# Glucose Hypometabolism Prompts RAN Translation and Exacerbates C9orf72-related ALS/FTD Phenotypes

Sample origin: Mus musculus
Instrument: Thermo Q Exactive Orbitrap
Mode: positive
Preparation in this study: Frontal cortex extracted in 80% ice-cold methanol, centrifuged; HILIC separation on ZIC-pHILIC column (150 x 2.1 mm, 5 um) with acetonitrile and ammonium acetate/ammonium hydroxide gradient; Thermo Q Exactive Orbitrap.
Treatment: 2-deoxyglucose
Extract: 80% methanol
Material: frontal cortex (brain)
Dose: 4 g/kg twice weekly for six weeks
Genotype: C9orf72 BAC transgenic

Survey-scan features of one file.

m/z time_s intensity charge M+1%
537.193 571 2.3e5 - -
668.261 571 1.6e5 - -
235.024 571 1.3e5 - -
786.159 571 1.0e5 - -
262.035 571 3.9e4 - -
259.106 572 2.0e5 - -
542.229 573 3.9e5 - -
241.128 573 3.2e5 - -
87.078 573 2.7e5 - -
673.297 573 2.2e5 - -
646.279 573 1.8e5 - -
284.105 573 1.7e5 - -
249.155 574 2.5e5 - -
782.383 574 1.4e5 - -
184.073 576 1.6e5 - -
253.060 576 1.3e5 - -
90.053 576 7.8e4 - -
132.116 577 4.5e5 - -
115.050 578 4.2e5 - -
72.055 578 3.4e5 - -
132.055 578 2.3e5 - -
271.070 578 2.3e5 - -
130.086 578 1.3e5 - -
230.044 578 6.3e4 - -
109.076 578 5.6e4 - -
170.032 579 4.0e5 - -
918.488 579 2.0e5 - -
679.335 580 1.6e5 - -
177.074 580 1.5e5 - -
191.102 580 6.4e4 - -
809.402 582 4.3e5 1 17
547.265 582 3.9e5 - -
87.078 582 3.6e5 - -
678.334 584 4.4e5 - -
132.039 586 3.1e5 - -
255.144 586 2.9e5 - -
132.050 586 2.0e5 - -
162.112 586 1.8e5 - -
115.063 586 1.1e5 - -
132.095 588 3.7e5 - -
138.022 588 3.2e5 - -
245.135 588 1.2e5 - -
260.134 589 4.4e5 - -
210.053 589 3.0e5 - -
181.162 589 1.6e5 - -
207.158 589 4.8e4 - -
132.032 590 1.9e5 - -
186.105 590 1.8e5 - -
307.109 590 6.3e4 - -
74.060 591 2.9e5 - -
132.047 591 1.7e5 - -
200.022 591 1.3e5 - -
272.207 591 1.3e5 - -
285.082 591 5.3e4 - -
126.054 592 2.8e5 - -
360.148 592 2.4e5 - -
126.102 592 1.5e5 - -
161.092 592 1.0e5 - -
163.070 592 5.2e4 - -
102.055 594 4.6e5 - -
277.160 594 1.8e5 - -
132.044 594 1.8e5 - -
252.077 594 1.6e5 - -
112.050 594 1.6e5 - -
176.040 594 1.6e5 - -
389.343 594 1.0e5 - -
122.060 594 7.5e4 - -
91.052 594 4.0e4 - -
121.068 595 3.7e5 - -
87.078 595 1.6e5 - -
124.039 595 1.0e5 - -
199.038 595 9.4e4 - -
76.039 595 3.2e4 - -
475.249 596 1.1e5 - -
149.070 596 1.0e5 - -
119.089 596 9.6e4 - -
105.110 596 9.1e4 - -
167.081 596 8.2e4 - -
372.222 596 7.9e4 - -
112.087 597 3.8e5 - -
178.058 597 2.4e5 - -
160.107 597 1.8e5 - -
164.029 597 1.8e5 - -
372.317 597 1.1e5 - -
133.060 599 1.4e5 - -
94.052 599 9.0e4 - -
255.163 599 5.6e4 - -
212.148 600 6.0e4 - -
610.181 600 5.6e4 - -
218.102 600 5.5e4 - -
234.076 601 1.8e5 - -
132.061 601 1.5e5 - -
132.091 601 1.3e5 - -
168.076 601 1.1e5 - -
182.031 601 1.0e5 - -
129.102 601 7.8e4 - -
155.081 601 6.6e4 - -
186.184 601 6.0e4 - -
155.053 602 2.1e5 - -
245.106 602 1.9e5 1 9
